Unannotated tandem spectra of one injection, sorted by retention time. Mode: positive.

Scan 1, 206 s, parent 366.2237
| m/z | rel. int. |
|---|---|
| 366.224 | 999 |
| 321.168 | 203 |
| 262.267 | 203 |
| 244.927 | 210 |
| 233.970 | 203 |
| 183.150 | 178 |
| 158.073 | 200 |
| 132.101 | 671 |
| 117.093 | 218 |
| 89.064 | 221 |

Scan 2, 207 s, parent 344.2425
| m/z | rel. int. |
|---|---|
| 344.241 | 999 |
| 322.145 | 108 |
| 301.105 | 121 |
| 291.167 | 108 |
| 239.161 | 465 |
| 199.166 | 104 |
| 175.152 | 104 |
| 132.968 | 113 |
| 132.099 | 302 |
| 95.082 | 115 |

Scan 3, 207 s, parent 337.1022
| m/z | rel. int. |
|---|---|
| 337.102 | 999 |
| 315.952 | 204 |
| 295.174 | 170 |
| 278.018 | 142 |
| 271.127 | 268 |
| 267.151 | 136 |
| 262.010 | 136 |
| 255.127 | 133 |
| 151.098 | 173 |
| 127.077 | 130 |

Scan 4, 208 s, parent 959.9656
| m/z | rel. int. |
|---|---|
| 959.969 | 999 |
| 941.500 | 422 |
| 922.009 | 429 |
| 685.186 | 429 |
| 668.532 | 414 |
| 570.967 | 333 |
| 424.999 | 311 |
| 396.125 | 407 |
| 197.028 | 385 |
| 132.116 | 311 |

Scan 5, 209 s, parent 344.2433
| m/z | rel. int. |
|---|---|
| 344.241 | 999 |
| 293.158 | 622 |
| 286.008 | 383 |
| 275.158 | 349 |
| 239.164 | 965 |
| 237.100 | 329 |
| 199.163 | 404 |
| 186.988 | 410 |
| 132.103 | 465 |
| 88.078 | 410 |

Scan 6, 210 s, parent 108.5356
| m/z | rel. int. |
|---|---|
| 100.386 | 200 |
| 98.513 | 999 |
| 89.509 | 400 |

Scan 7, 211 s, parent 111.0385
| m/z | rel. int. |
|---|---|
| 105.015 | 313 |
| 99.052 | 89 |
| 99.013 | 999 |
| 87.002 | 827 |
| 79.016 | 485 |

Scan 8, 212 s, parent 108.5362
| m/z | rel. int. |
|---|---|
| 100.097 | 630 |
| 97.024 | 999 |
| 77.996 | 784 |

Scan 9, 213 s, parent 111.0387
| m/z | rel. int. |
|---|---|
| 105.013 | 672 |
| 99.008 | 491 |
| 97.030 | 456 |
| 96.008 | 672 |
| 91.030 | 525 |
| 88.022 | 551 |
| 87.003 | 999 |

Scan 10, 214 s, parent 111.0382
| m/z | rel. int. |
|---|---|
| 99.014 | 919 |
| 98.016 | 402 |
| 97.028 | 999 |
| 88.021 | 831 |
| 87.003 | 416 |

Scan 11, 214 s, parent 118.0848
| m/z | rel. int. |
|---|---|
| 118.085 | 999 |
| 78.006 | 156 |

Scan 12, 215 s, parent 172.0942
| m/z | rel. int. |
|---|---|
| 172.091 | 999 |
| 170.038 | 352 |
| 162.201 | 77 |
| 154.969 | 450 |
| 153.973 | 84 |

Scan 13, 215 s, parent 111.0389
| m/z | rel. int. |
|---|---|
| 101.122 | 408 |
| 100.032 | 440 |
| 99.012 | 975 |
| 97.028 | 488 |
| 88.021 | 999 |
| 87.070 | 360 |
| 84.101 | 464 |
| 79.017 | 527 |

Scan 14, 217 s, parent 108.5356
| m/z | rel. int. |
|---|---|
| 104.304 | 161 |
| 103.038 | 53 |
| 99.365 | 66 |
| 98.563 | 66 |
| 98.548 | 49 |
| 98.511 | 999 |
| 97.512 | 463 |
| 91.134 | 66 |
| 85.979 | 178 |

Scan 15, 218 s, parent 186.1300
| m/z | rel. int. |
|---|---|
| 186.132 | 325 |
| 184.134 | 549 |
| 182.129 | 356 |
| 181.125 | 500 |
| 163.116 | 999 |
| 151.115 | 337 |
| 145.120 | 325 |
| 139.115 | 343 |
| 127.090 | 368 |
| 121.065 | 306 |

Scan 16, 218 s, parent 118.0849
| m/z | rel. int. |
|---|---|
| 118.087 | 999 |
| 105.017 | 302 |

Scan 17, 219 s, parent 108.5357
| m/z | rel. int. |
|---|---|
| 98.511 | 999 |
| 97.970 | 38 |
| 97.515 | 245 |
| 95.239 | 61 |
| 87.001 | 440 |

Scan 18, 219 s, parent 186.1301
| m/z | rel. int. |
|---|---|
| 181.123 | 627 |
| 176.066 | 385 |
| 170.062 | 391 |
| 163.113 | 999 |
| 145.104 | 496 |
| 128.098 | 397 |
| 127.096 | 478 |
| 125.032 | 472 |
| 105.076 | 397 |
| 93.067 | 385 |

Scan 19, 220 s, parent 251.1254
| m/z | rel. int. |
|---|---|
| 251.126 | 999 |
| 230.996 | 241 |
| 212.997 | 254 |
| 201.044 | 208 |
| 165.095 | 212 |
| 132.098 | 246 |
| 131.024 | 204 |
| 115.960 | 208 |
| 101.996 | 275 |
| 85.098 | 204 |

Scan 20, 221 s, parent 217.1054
| m/z | rel. int. |
|---|---|
| 217.104 | 999 |
| 201.112 | 324 |
| 189.052 | 79 |
| 184.099 | 66 |
| 184.031 | 423 |
| 169.943 | 304 |
| 105.030 | 384 |
| 98.985 | 357 |
| 97.103 | 370 |

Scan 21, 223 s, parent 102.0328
| m/z | rel. int. |
|---|---|
| 97.028 | 630 |
| 88.021 | 999 |
| 84.957 | 375 |
| 79.018 | 443 |

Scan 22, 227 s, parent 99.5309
| m/z | rel. int. |
|---|---|
| 99.529 | 608 |
| 97.028 | 509 |
| 94.526 | 590 |
| 90.528 | 645 |
| 89.502 | 527 |
| 88.023 | 999 |
| 85.517 | 154 |

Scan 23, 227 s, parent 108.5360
| m/z | rel. int. |
|---|---|
| 98.730 | 153 |
| 98.657 | 145 |
| 98.512 | 999 |
| 97.515 | 197 |
| 89.507 | 206 |
| 83.628 | 272 |

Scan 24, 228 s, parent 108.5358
| m/z | rel. int. |
|---|---|
| 106.537 | 184 |
| 105.013 | 224 |
| 98.509 | 999 |
| 97.513 | 251 |
| 89.669 | 20 |
| 87.004 | 224 |

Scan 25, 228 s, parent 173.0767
| m/z | rel. int. |
|---|---|
| 173.080 | 999 |
| 170.090 | 502 |
| 152.030 | 441 |
| 151.935 | 425 |
| 150.010 | 309 |
| 149.939 | 110 |
| 148.979 | 232 |
| 128.950 | 171 |
| 92.902 | 221 |
| 90.906 | 276 |

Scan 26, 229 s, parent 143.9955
| m/z | rel. int. |
|---|---|
| 125.985 | 999 |
| 122.021 | 406 |
| 111.036 | 723 |
| 102.974 | 406 |
| 102.024 | 439 |
| 97.101 | 536 |
| 84.956 | 447 |

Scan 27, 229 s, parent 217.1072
| m/z | rel. int. |
|---|---|
| 201.183 | 591 |
| 201.016 | 526 |
| 193.044 | 894 |
| 192.948 | 670 |
| 181.093 | 999 |
| 133.972 | 854 |
| 118.037 | 486 |
| 113.967 | 788 |
| 112.991 | 591 |
| 97.988 | 802 |

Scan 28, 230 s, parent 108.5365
| m/z | rel. int. |
|---|---|
| 104.875 | 48 |
| 102.396 | 96 |
| 98.511 | 999 |
| 97.516 | 354 |
| 87.001 | 363 |

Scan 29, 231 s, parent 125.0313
| m/z | rel. int. |
|---|---|
| 125.033 | 999 |
| 83.007 | 644 |

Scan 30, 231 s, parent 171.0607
| m/z | rel. int. |
|---|---|
| 171.063 | 999 |
| 148.972 | 523 |
| 137.091 | 114 |
| 135.976 | 466 |
| 130.016 | 304 |
| 128.966 | 514 |
| 111.013 | 333 |

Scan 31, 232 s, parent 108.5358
| m/z | rel. int. |
|---|---|
| 106.514 | 205 |
| 98.512 | 999 |
| 97.512 | 712 |
| 89.507 | 252 |
| 88.612 | 90 |
| 87.356 | 252 |
| 87.003 | 205 |
| 86.008 | 338 |

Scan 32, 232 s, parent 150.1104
| m/z | rel. int. |
|---|---|
| 150.113 | 999 |
| 130.967 | 562 |
| 128.051 | 656 |
| 105.032 | 531 |
| 104.005 | 291 |

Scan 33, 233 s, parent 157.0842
| m/z | rel. int. |
|---|---|
| 157.082 | 999 |
| 126.023 | 153 |
| 126.008 | 317 |
| 97.994 | 280 |

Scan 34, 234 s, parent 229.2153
| m/z | rel. int. |
|---|---|
| 229.219 | 999 |
| 205.064 | 876 |
| 204.021 | 808 |
| 198.070 | 696 |
| 161.144 | 853 |
| 159.074 | 685 |
| 141.167 | 774 |
| 119.980 | 786 |
| 115.005 | 651 |
| 76.073 | 741 |

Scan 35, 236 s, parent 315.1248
| m/z | rel. int. |
|---|---|
| 275.165 | 381 |
| 271.261 | 381 |
| 253.074 | 466 |
| 251.019 | 406 |
| 247.091 | 474 |
| 187.178 | 364 |
| 161.061 | 525 |
| 149.057 | 999 |
| 123.077 | 449 |
| 86.104 | 339 |

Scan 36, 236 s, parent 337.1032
| m/z | rel. int. |
|---|---|
| 337.108 | 999 |
| 333.076 | 337 |
| 315.146 | 393 |
| 308.145 | 418 |
| 278.897 | 375 |
| 272.997 | 368 |
| 251.082 | 418 |
| 161.142 | 562 |
| 146.034 | 331 |
| 125.032 | 325 |

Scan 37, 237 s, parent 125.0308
| m/z | rel. int. |
|---|---|
| 125.030 | 999 |
| 83.060 | 521 |

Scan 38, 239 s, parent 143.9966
| m/z | rel. int. |
|---|---|
| 127.036 | 828 |
| 125.099 | 657 |
| 122.018 | 771 |
| 120.980 | 856 |
| 103.030 | 999 |
| 102.968 | 671 |
| 100.028 | 885 |
| 89.059 | 799 |
| 84.959 | 942 |
| 75.028 | 856 |

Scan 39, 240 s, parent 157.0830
| m/z | rel. int. |
|---|---|
| 157.083 | 999 |
| 156.077 | 228 |

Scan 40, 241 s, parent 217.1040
| m/z | rel. int. |
|---|---|
| 217.101 | 999 |
| 194.991 | 244 |
| 192.994 | 214 |
| 182.116 | 89 |
| 181.117 | 268 |
| 172.983 | 70 |
| 133.923 | 318 |
| 131.099 | 278 |
| 80.948 | 288 |

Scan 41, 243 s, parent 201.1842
| m/z | rel. int. |
|---|---|
| 201.184 | 782 |
| 166.165 | 398 |
| 163.147 | 369 |
| 158.964 | 348 |
| 143.996 | 999 |
| 141.962 | 442 |
| 117.089 | 398 |
| 103.081 | 507 |
| 87.036 | 442 |
| 84.961 | 478 |

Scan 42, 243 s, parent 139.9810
| m/z | rel. int. |
|---|---|
| 139.980 | 999 |
| 131.979 | 418 |
| 116.966 | 444 |
| 113.968 | 478 |
| 104.011 | 350 |
| 99.952 | 470 |

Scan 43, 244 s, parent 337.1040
| m/z | rel. int. |
|---|---|
| 337.102 | 999 |
| 335.213 | 279 |
| 332.162 | 257 |
| 316.141 | 273 |
| 279.937 | 273 |
| 261.119 | 268 |
| 260.775 | 240 |
| 176.972 | 273 |
| 174.913 | 224 |
| 149.074 | 218 |

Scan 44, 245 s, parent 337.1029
| m/z | rel. int. |
|---|---|
| 337.106 | 999 |
| 335.147 | 142 |
| 303.113 | 184 |
| 298.166 | 209 |
| 295.194 | 152 |
| 295.116 | 191 |
| 278.897 | 149 |
| 173.072 | 152 |
| 151.092 | 216 |
| 97.957 | 163 |

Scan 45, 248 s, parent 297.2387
| m/z | rel. int. |
|---|---|
| 297.238 | 970 |
| 278.121 | 799 |
| 275.256 | 599 |
| 275.153 | 885 |
| 257.257 | 871 |
| 257.097 | 999 |
| 165.121 | 671 |
| 147.119 | 828 |
| 95.084 | 842 |
| 85.100 | 928 |

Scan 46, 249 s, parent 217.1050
| m/z | rel. int. |
|---|---|
| 217.105 | 999 |
| 201.180 | 271 |
| 201.153 | 300 |
| 184.050 | 247 |
| 183.134 | 222 |
| 182.065 | 218 |
| 175.866 | 243 |
| 166.060 | 243 |
| 165.090 | 177 |
| 118.067 | 218 |

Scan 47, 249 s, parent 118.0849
| m/z | rel. int. |
|---|---|
| 118.085 | 999 |
| 107.017 | 246 |
| 101.024 | 237 |

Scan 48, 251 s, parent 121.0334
| m/z | rel. int. |
|---|---|
| 121.030 | 958 |
| 105.030 | 205 |
| 102.034 | 972 |
| 102.012 | 602 |
| 97.990 | 917 |
| 88.022 | 999 |
| 84.957 | 506 |
| 79.015 | 821 |

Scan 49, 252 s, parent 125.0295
| m/z | rel. int. |
|---|---|
| 125.081 | 999 |
| 125.041 | 358 |
| 124.090 | 522 |
| 123.941 | 350 |

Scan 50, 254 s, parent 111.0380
| m/z | rel. int. |
|---|---|
| 102.034 | 535 |
| 100.029 | 598 |
| 99.012 | 892 |
| 97.026 | 482 |
| 91.034 | 598 |
| 88.024 | 544 |
| 87.005 | 999 |

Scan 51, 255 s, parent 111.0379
| m/z | rel. int. |
|---|---|
| 101.118 | 796 |
| 100.044 | 281 |
| 100.030 | 874 |
| 99.010 | 812 |
| 97.028 | 999 |
| 90.007 | 843 |
| 88.024 | 890 |

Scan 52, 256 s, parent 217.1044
| m/z | rel. int. |
|---|---|
| 217.104 | 999 |
| 194.944 | 260 |
| 179.047 | 397 |
| 177.015 | 472 |
| 174.971 | 335 |
| 159.077 | 493 |
| 158.153 | 363 |
| 157.050 | 527 |
| 127.075 | 322 |
| 91.051 | 363 |

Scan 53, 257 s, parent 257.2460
| m/z | rel. int. |
|---|---|
| 257.244 | 999 |
| 239.148 | 598 |
| 234.062 | 204 |
| 225.151 | 250 |
| 178.159 | 276 |
| 154.042 | 276 |
| 124.089 | 408 |
| 97.097 | 309 |

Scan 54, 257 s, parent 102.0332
| m/z | rel. int. |
|---|---|
| 102.032 | 503 |
| 97.028 | 616 |
| 88.022 | 481 |
| 84.960 | 999 |
| 79.017 | 541 |

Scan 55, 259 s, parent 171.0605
| m/z | rel. int. |
|---|---|
| 171.064 | 708 |
| 153.054 | 999 |
| 135.078 | 430 |
| 131.928 | 860 |
| 130.967 | 708 |
| 130.093 | 527 |
| 128.038 | 777 |
| 117.955 | 500 |
| 110.973 | 708 |
| 107.957 | 486 |

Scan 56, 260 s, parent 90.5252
| m/z | rel. int. |
|---|---|
| 88.106 | 82 |
| 88.089 | 58 |
| 88.023 | 999 |
| 79.019 | 413 |

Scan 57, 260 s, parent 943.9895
| m/z | rel. int. |
|---|---|
| 943.989 | 999 |
| 818.639 | 319 |
| 653.160 | 298 |
| 593.875 | 266 |
| 579.612 | 303 |
| 519.193 | 255 |
| 512.965 | 282 |
| 486.231 | 276 |
| 437.017 | 260 |
| 198.107 | 271 |

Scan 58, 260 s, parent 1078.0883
| m/z | rel. int. |
|---|---|
| 1013.179 | 320 |
| 960.974 | 264 |
| 714.330 | 320 |
| 429.981 | 245 |
| 377.917 | 333 |
| 340.911 | 239 |
| 303.237 | 327 |
| 226.947 | 302 |
| 168.035 | 226 |
| 157.084 | 999 |

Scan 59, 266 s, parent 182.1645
| m/z | rel. int. |
|---|---|
| 180.032 | 445 |
| 163.048 | 537 |
| 159.968 | 999 |
| 157.973 | 403 |
| 156.138 | 520 |
| 147.069 | 487 |
| 141.957 | 495 |
| 134.917 | 546 |
| 111.116 | 495 |
| 82.063 | 453 |

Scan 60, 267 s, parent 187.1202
| m/z | rel. int. |
|---|---|
| 187.120 | 999 |
| 181.125 | 217 |
| 164.037 | 274 |
| 163.114 | 217 |
| 161.966 | 120 |
| 145.101 | 394 |
| 140.992 | 320 |
| 134.105 | 297 |
| 84.957 | 251 |

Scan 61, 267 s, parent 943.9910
| m/z | rel. int. |
|---|---|
| 943.991 | 999 |
| 920.924 | 285 |
| 897.361 | 302 |
| 779.103 | 285 |
| 663.997 | 277 |
| 603.278 | 344 |
| 595.331 | 437 |
| 510.255 | 386 |
| 356.056 | 336 |
| 351.256 | 327 |

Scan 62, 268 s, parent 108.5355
| m/z | rel. int. |
|---|---|
| 99.970 | 244 |
| 98.012 | 648 |
| 97.013 | 755 |
| 96.009 | 999 |
| 89.004 | 542 |

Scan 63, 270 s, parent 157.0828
| m/z | rel. int. |
|---|---|
| 157.084 | 999 |
| 122.029 | 357 |
| 113.039 | 463 |

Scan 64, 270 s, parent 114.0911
| m/z | rel. int. |
|---|---|
| 114.091 | 999 |
| 86.921 | 162 |

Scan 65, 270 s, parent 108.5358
| m/z | rel. int. |
|---|---|
| 99.883 | 241 |
| 90.905 | 384 |
| 87.004 | 955 |
| 86.986 | 999 |

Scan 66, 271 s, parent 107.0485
| m/z | rel. int. |
|---|---|
| 107.049 | 999 |
| 79.932 | 316 |

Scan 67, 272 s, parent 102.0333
| m/z | rel. int. |
|---|---|
| 100.036 | 483 |
| 98.006 | 100 |
| 97.026 | 677 |
| 91.028 | 433 |
| 88.022 | 727 |
| 79.017 | 999 |

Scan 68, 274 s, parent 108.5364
| m/z | rel. int. |
|---|---|
| 104.015 | 789 |
| 87.002 | 999 |
| 86.027 | 913 |
| 86.003 | 752 |

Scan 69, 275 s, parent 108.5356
| m/z | rel. int. |
|---|---|
| 100.111 | 185 |
| 97.024 | 814 |
| 87.005 | 999 |

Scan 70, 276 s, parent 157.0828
| m/z | rel. int. |
|---|---|
| 157.083 | 999 |
| 140.000 | 220 |
| 137.966 | 559 |
| 134.013 | 709 |
| 126.050 | 679 |
| 90.977 | 659 |

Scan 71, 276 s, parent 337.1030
| m/z | rel. int. |
|---|---|
| 337.099 | 999 |
| 322.116 | 548 |
| 316.174 | 442 |
| 307.232 | 557 |
| 303.085 | 521 |
| 267.928 | 371 |
| 250.097 | 424 |
| 220.985 | 416 |
| 132.102 | 707 |
| 114.090 | 619 |

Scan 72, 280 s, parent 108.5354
| m/z | rel. int. |
|---|---|
| 96.009 | 951 |
| 87.004 | 999 |

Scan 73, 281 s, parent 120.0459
| m/z | rel. int. |
|---|---|
| 106.030 | 897 |
| 103.049 | 694 |
| 101.022 | 999 |
| 84.959 | 728 |

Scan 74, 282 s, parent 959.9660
| m/z | rel. int. |
|---|---|
| 959.953 | 999 |
| 938.240 | 278 |
| 918.999 | 368 |
| 844.586 | 346 |
| 799.397 | 278 |
| 738.877 | 293 |
| 727.701 | 593 |
| 650.044 | 376 |
| 443.043 | 390 |
| 169.039 | 360 |

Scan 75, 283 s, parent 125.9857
| m/z | rel. int. |
|---|---|
| 99.081 | 999 |

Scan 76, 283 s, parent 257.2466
| m/z | rel. int. |
|---|---|
| 257.247 | 999 |
| 241.229 | 251 |
| 239.149 | 443 |
| 232.974 | 401 |
| 229.199 | 171 |
| 196.983 | 320 |
| 132.986 | 262 |
| 118.080 | 214 |
| 105.938 | 32 |
| 85.100 | 150 |

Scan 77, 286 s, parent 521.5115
| m/z | rel. int. |
|---|---|
| 508.491 | 466 |
| 507.500 | 999 |
| 448.130 | 457 |
| 421.201 | 466 |
| 305.874 | 457 |
| 287.084 | 483 |
| 260.150 | 669 |
| 166.093 | 576 |
| 164.106 | 525 |
| 133.085 | 508 |

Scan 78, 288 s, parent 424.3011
| m/z | rel. int. |
|---|---|
| 424.302 | 999 |
| 389.071 | 219 |
| 381.105 | 178 |
| 359.206 | 155 |
| 355.194 | 169 |
| 331.229 | 184 |
| 305.117 | 175 |
| 281.053 | 161 |
| 133.110 | 161 |
| 132.102 | 579 |

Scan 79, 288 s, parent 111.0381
| m/z | rel. int. |
|---|---|
| 105.013 | 279 |
| 99.009 | 301 |
| 98.987 | 389 |
| 97.029 | 455 |
| 91.028 | 206 |
| 88.119 | 235 |
| 88.024 | 999 |
| 87.004 | 742 |

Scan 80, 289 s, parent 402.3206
| m/z | rel. int. |
|---|---|
| 402.322 | 999 |
| 376.844 | 125 |
| 360.183 | 121 |
| 324.225 | 130 |
| 297.239 | 329 |
| 277.087 | 123 |
| 276.932 | 97 |
| 207.217 | 101 |
| 177.163 | 143 |
| 132.102 | 406 |

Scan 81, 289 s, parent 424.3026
| m/z | rel. int. |
|---|---|
| 424.302 | 934 |
| 406.352 | 383 |
| 405.030 | 266 |
| 383.246 | 344 |
| 376.967 | 331 |
| 344.330 | 240 |
| 335.912 | 292 |
| 253.147 | 246 |
| 132.100 | 999 |
| 114.090 | 318 |

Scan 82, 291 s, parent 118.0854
| m/z | rel. int. |
|---|---|
| 118.085 | 999 |
| 113.969 | 72 |

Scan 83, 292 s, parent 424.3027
| m/z | rel. int. |
|---|---|
| 424.303 | 999 |
| 422.192 | 166 |
| 332.953 | 230 |
| 291.106 | 156 |
| 267.018 | 174 |
| 157.092 | 138 |
| 132.100 | 376 |
| 101.070 | 174 |
| 101.056 | 133 |
| 90.992 | 143 |

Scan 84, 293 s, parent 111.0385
| m/z | rel. int. |
|---|---|
| 100.123 | 716 |
| 99.013 | 932 |
| 98.987 | 716 |
| 97.026 | 999 |
| 91.022 | 823 |
| 88.024 | 203 |
| 87.001 | 999 |

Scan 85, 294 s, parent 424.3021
| m/z | rel. int. |
|---|---|
| 424.303 | 888 |
| 381.458 | 170 |
| 313.213 | 202 |
| 251.133 | 225 |
| 243.117 | 238 |
| 240.995 | 196 |
| 220.035 | 278 |
| 165.052 | 180 |
| 133.106 | 323 |
| 132.100 | 999 |

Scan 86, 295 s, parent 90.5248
| m/z | rel. int. |
|---|---|
| 90.526 | 90 |
| 88.021 | 999 |

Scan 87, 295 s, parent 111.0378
| m/z | rel. int. |
|---|---|
| 108.100 | 330 |
| 103.018 | 582 |
| 99.010 | 999 |
| 98.949 | 756 |
| 87.002 | 669 |

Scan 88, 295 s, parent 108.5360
| m/z | rel. int. |
|---|---|
| 98.750 | 65 |
| 98.716 | 55 |
| 98.510 | 999 |
| 96.009 | 674 |
| 88.506 | 280 |
| 87.001 | 280 |
| 75.675 | 135 |

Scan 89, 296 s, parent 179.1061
| m/z | rel. int. |
|---|---|
| 179.106 | 999 |
| 161.091 | 121 |
| 161.064 | 134 |
| 157.975 | 131 |
| 150.066 | 199 |
| 139.976 | 127 |
| 123.041 | 199 |
| 118.069 | 134 |
| 108.994 | 127 |
| 80.871 | 150 |

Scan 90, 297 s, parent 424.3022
| m/z | rel. int. |
|---|---|
| 424.302 | 999 |
| 410.405 | 562 |
| 410.330 | 898 |
| 360.209 | 406 |
| 338.924 | 445 |
| 208.050 | 398 |
| 182.906 | 398 |
| 133.105 | 421 |
| 132.099 | 788 |
| 125.028 | 515 |

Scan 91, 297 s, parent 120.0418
| m/z | rel. int. |
|---|---|
| 111.036 | 838 |
| 101.938 | 999 |
| 97.032 | 935 |
| 85.879 | 532 |
| 84.958 | 983 |

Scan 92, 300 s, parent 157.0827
| m/z | rel. int. |
|---|---|
| 157.085 | 999 |
| 115.983 | 331 |
| 106.989 | 472 |

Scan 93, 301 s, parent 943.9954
| m/z | rel. int. |
|---|---|
| 943.995 | 999 |
| 883.321 | 299 |
| 860.177 | 360 |
| 858.639 | 353 |
| 772.945 | 360 |
| 725.415 | 313 |
| 594.856 | 306 |
| 471.070 | 333 |
| 433.762 | 353 |
| 87.040 | 353 |

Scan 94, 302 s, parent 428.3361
| m/z | rel. int. |
|---|---|
| 428.335 | 213 |
| 426.325 | 132 |
| 411.327 | 390 |
| 410.325 | 999 |
| 321.242 | 110 |
| 313.125 | 128 |
| 245.046 | 116 |
| 193.155 | 112 |
| 147.115 | 128 |
| 132.101 | 219 |

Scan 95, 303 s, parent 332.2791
| m/z | rel. int. |
|---|---|
| 332.279 | 999 |
| 290.059 | 104 |
| 277.843 | 129 |
| 227.200 | 447 |
| 150.120 | 100 |
| 149.059 | 274 |
| 132.101 | 380 |
| 112.075 | 100 |
| 95.090 | 88 |
| 88.077 | 107 |

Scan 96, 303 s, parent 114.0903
| m/z | rel. int. |
|---|---|
| 114.091 | 999 |
| 112.086 | 204 |

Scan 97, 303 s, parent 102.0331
| m/z | rel. int. |
|---|---|
| 97.028 | 221 |
| 88.063 | 46 |
| 88.022 | 536 |
| 79.018 | 999 |

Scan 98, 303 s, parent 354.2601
| m/z | rel. int. |
|---|---|
| 354.259 | 999 |
| 336.149 | 251 |
| 295.075 | 294 |
| 253.083 | 227 |
| 226.122 | 261 |
| 192.945 | 290 |
| 181.058 | 280 |
| 160.988 | 280 |
| 158.826 | 232 |
| 157.082 | 270 |

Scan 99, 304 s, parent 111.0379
| m/z | rel. int. |
|---|---|
| 107.085 | 643 |
| 102.030 | 671 |
| 100.034 | 807 |
| 99.012 | 999 |
| 97.070 | 301 |
| 97.029 | 972 |
| 94.966 | 561 |
| 91.028 | 712 |
| 87.003 | 876 |

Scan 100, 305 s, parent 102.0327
| m/z | rel. int. |
|---|---|
| 100.034 | 337 |
| 97.024 | 454 |
| 88.023 | 999 |
| 84.959 | 374 |
| 79.092 | 141 |
| 79.017 | 693 |

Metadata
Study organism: Homo sapiens
Instrument: maXis
Method: UPLC-Q-TOF maXis positive mode
Material: personal beauty product
Study: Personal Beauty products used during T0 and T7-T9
